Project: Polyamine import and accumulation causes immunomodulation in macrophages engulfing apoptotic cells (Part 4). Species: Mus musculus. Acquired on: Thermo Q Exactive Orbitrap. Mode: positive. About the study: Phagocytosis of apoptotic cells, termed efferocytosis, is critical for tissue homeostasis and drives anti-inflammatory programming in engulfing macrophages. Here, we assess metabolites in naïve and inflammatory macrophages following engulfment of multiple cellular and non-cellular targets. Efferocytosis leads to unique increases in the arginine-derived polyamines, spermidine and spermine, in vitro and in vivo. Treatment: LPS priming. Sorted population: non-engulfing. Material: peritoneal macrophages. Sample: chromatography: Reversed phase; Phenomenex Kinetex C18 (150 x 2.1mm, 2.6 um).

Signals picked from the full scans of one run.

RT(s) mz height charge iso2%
73 74.095 4.9e4 - -
73 122.096 4.3e4 - -
73 82.023 4.2e4 - -
73 156.138 4.0e4 - -
73 131.090 3.7e4 - -
73 156.065 5.3e4 - -
73 109.065 5.0e4 - -
73 109.516 4.7e4 - -
73 187.096 3.6e4 - -
74 345.991 6.0e4 - -
74 110.522 3.5e5 - -
74 160.116 5.4e4 - -
74 137.082 5.3e4 - -
74 367.990 1.2e6 - -
74 302.019 3.7e5 1 -
74 364.038 8.1e4 - -
74 317.055 7.4e4 - -
74 74.099 5.6e4 - -
74 141.102 4.7e4 - -
74 370.999 4.5e4 - -
75 170.081 5.1e4 - -
75 74.024 4.6e4 - -
75 87.005 6.3e4 - -
76 85.048 3.7e4 - -
76 100.040 2.1e5 - -
76 115.050 1.7e5 - -
76 391.283 1.1e5 - -
76 338.016 8.4e4 - -
76 129.055 6.4e4 - -
76 336.017 5.9e4 - -
76 112.062 4.9e4 - -
76 191.971 4.2e4 - -
76 187.132 4.1e4 - -
76 227.164 4.1e4 - -
77 123.041 1.4e5 - -
77 132.004 4.0e4 - -
77 103.039 3.7e4 - -
77 140.021 5.0e4 - -
77 97.029 5.0e4 - -
78 110.522 3.3e5 - -
